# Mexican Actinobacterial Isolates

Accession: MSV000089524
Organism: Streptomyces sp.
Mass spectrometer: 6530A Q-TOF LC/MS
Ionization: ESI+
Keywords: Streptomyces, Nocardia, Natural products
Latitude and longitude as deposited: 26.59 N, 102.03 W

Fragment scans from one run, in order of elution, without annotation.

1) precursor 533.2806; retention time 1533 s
55.056 3
61.027 2
69.031 3
70.037 3
73.030 1
78.046 1
79.053 1
83.048 6
84.056 2
86.034 2
86.064 1
91.052 7
107.082 3
108.092 1
111.043 4
115.052 3
117.070 2
119.085 100
119.160 2
120.088 39
121.093 7
133.064 12
134.066 5
135.078 9
146.100 2
221.126 2
238.167 1
263.123 2

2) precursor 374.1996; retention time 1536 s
74.985 19
81.033 4
81.071 12
84.040 25
95.101 1
109.101 9
116.015 22
118.021 8
119.018 28
120.015 5
120.992 32
122.027 100
122.970 5
123.079 5
130.049 21
143.006 12
146.025 5
162.020 56
164.029 3
210.183 6
269.140 4
314.179 6

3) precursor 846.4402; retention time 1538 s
57.033 8
69.034 8
77.045 4
81.035 13
83.053 2
91.039 3
107.082 18
119.086 100
129.052 10
135.081 50
135.857 1
136.080 1
209.090 2
415.210 2

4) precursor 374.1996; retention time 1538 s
61.027 12
73.999 2
76.020 12
109.097 9
118.030 10
120.990 12
121.096 1
122.027 100
130.049 34
135.118 5
137.086 7
162.023 67
163.061 5
164.029 12
175.145 15
207.074 1

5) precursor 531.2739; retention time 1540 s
83.048 8
85.024 6
99.042 2
103.054 8
105.069 4
107.085 17
111.038 4
115.034 8
117.064 6
119.086 100
120.082 2
133.063 35
135.085 11
145.099 10
169.099 3
177.087 3
181.103 3
203.175 8
220.129 3
234.142 2
274.153 2
297.106 5
308.274 4

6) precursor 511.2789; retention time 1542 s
69.033 17
91.054 18
93.069 32
105.070 24
111.112 10
119.085 60
126.008 13
127.028 8
131.051 13
133.054 26
143.090 11
145.079 21
157.062 42
159.105 16
160.068 31
161.140 20
164.035 100
178.044 45
180.894 9
197.136 20
221.089 32
225.128 50
227.139 22
246.019 22
253.145 8
265.180 9
269.087 12
278.072 21
279.165 24
294.101 9
317.201 13
338.178 9
353.146 12
384.212 18
410.194 33
412.224 23

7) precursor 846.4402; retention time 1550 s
78.044 15
78.067 5
99.038 5
118.979 3
119.083 100
129.052 16
135.074 23
135.840 6
161.130 3
177.095 12
235.093 14
519.158 11

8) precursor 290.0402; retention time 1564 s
57.067 7
88.069 1
106.085 6
107.084 1
178.076 8
242.029 6
242.243 15
244.046 1
256.043 3
274.011 14
275.020 20
276.224 1
288.306 1
290.041 100

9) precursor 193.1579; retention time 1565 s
73.047 95
95.900 45
105.066 41
133.097 64
135.078 100

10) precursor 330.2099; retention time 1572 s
78.037 25
83.083 5
86.059 79
89.110 4
97.096 38
118.032 100
120.046 15
133.160 6
252.827 7

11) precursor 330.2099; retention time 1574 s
78.037 29
118.031 100
163.145 9
266.251 28

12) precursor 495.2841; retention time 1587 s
70.067 16
81.067 14
91.056 20
109.100 62
115.083 19
117.069 19
119.088 16
122.059 24
139.081 88
140.064 13
141.068 21
150.060 7
157.089 38
158.094 17
164.063 16
165.068 100
166.050 11
173.092 13
209.082 12
213.154 13
236.103 11
243.112 20
251.180 28
267.140 16
279.178 67
293.194 24
311.213 12
324.158 12
333.184 18
406.295 9
414.237 16
424.234 12
434.259 26
441.244 14
459.280 23
477.263 16

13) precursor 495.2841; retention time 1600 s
97.076 37
109.094 15
115.081 25
137.102 33
139.086 100
140.074 36
141.066 12
144.173 13
145.091 9
155.079 40
163.083 31
164.069 17
165.066 20
166.044 44
182.077 48
209.124 24
221.060 54
232.086 21
240.039 24
251.179 18
252.086 13
260.192 44
265.163 51
269.108 25
279.181 9
297.191 11
367.751 12
368.213 17
372.219 66
375.191 30
400.222 19
414.236 36
442.254 13
444.288 9
451.199 15
459.247 12

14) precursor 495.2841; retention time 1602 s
98.098 7
120.043 8
123.115 9
137.072 15
139.088 12
140.069 11
152.067 13
164.074 15
165.066 100
173.134 14
174.092 7
187.073 12
192.063 32
203.116 31
207.113 16
208.126 12
212.066 12
225.131 6
235.147 11
237.196 28
240.134 8
242.222 11
253.153 17
265.161 32
269.109 11
279.169 21
293.193 10
303.169 10
306.357 11
331.198 8
347.217 8
360.220 11
414.227 6
416.252 11
431.245 12
459.256 33

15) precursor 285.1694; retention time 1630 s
118.994 12
120.881 2
121.012 100
137.002 16
253.260 7
254.252 2

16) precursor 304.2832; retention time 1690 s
57.070 2
58.065 34
91.054 100
212.236 49

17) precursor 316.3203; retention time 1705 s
106.086 41
212.197 17
257.250 100

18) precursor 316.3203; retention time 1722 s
88.076 26
106.086 4
298.303 19
316.316 100

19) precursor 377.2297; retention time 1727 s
57.070 100
100.074 13
102.092 28
156.134 12
368.355 20
369.365 12

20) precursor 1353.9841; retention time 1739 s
67.052 24
71.082 25
81.065 68
84.085 10
97.101 43
109.093 14
120.163 7
120.945 6
123.116 20
135.108 75
137.129 38
139.146 49
207.214 21
208.208 41
269.264 10
299.245 42
523.760 4
535.469 100
536.466 22
537.480 75
538.105 9
538.790 17
548.461 15
549.472 31
1003.468 13
1142.872 4

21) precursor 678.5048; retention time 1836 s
57.071 46
71.088 100
95.050 41
95.082 38
95.927 9
109.852 5
165.170 57

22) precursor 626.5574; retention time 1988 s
70.063 100
99.065 32
115.085 30
116.073 53
117.068 26
237.216 15
305.280 16
367.276 14

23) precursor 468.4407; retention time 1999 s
62.062 100
102.088 36
311.298 82
368.362 100
369.261 11
369.305 5

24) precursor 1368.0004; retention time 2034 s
69.073 8
71.081 16
82.022 6
83.089 45
94.916 14
109.097 19
120.966 19
123.110 19
151.151 16
163.145 13
164.001 11
179.185 13
181.154 36
286.042 12
299.257 25
459.337 14
509.446 9
509.490 8
523.474 8
535.497 15
537.483 100
549.481 55
550.497 5
563.126 5
563.507 5
577.532 30
632.135 7

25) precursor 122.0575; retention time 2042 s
80.048 100
80.091 6
94.068 31

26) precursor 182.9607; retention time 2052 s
96.938 4
97.952 100
137.962 51
138.971 22

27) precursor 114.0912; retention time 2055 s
83.050 10
114.090 100

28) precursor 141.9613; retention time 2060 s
56.942 41
58.027 21
60.045 35
81.036 12
82.943 19
100.075 100
101.076 57

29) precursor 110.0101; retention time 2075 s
68.992 100
70.994 91
81.937 9
110.006 15

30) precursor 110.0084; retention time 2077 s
66.016 4
67.994 35
68.992 100
70.991 21
81.934 9
91.944 13
97.951 16

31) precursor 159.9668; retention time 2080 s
56.943 16
57.026 2
97.968 100
100.928 18
113.968 6
141.961 4

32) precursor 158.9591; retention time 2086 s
55.942 43
56.940 49
72.935 100
89.938 25
95.975 52
96.961 45
97.974 6
98.956 18
99.935 42
113.959 13

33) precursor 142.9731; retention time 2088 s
56.941 47
61.006 43
73.025 6
84.960 41
97.970 19
101.951 100

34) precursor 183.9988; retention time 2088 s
55.933 35
56.940 32
84.955 47
97.968 100
101.951 28
101.980 3
124.963 12
124.991 5

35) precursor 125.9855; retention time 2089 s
84.960 100
88.912 12
108.005 39

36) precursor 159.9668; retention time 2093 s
56.942 90
97.968 100
98.037 2
100.931 28
141.951 11

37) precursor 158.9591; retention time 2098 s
96.972 100
97.860 8
97.968 66
113.958 4
116.974 17

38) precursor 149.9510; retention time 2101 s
72.937 12
90.902 26
99.947 15
105.964 5
113.963 100
128.134 29
131.933 8

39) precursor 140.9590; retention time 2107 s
57.071 49
72.938 100
73.963 8
94.941 26
99.931 22
100.070 19
113.955 8
123.009 8

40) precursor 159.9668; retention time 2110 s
56.943 68
65.895 4
87.927 19
95.084 5
97.967 100
100.931 17
103.072 24
113.965 23
122.958 5
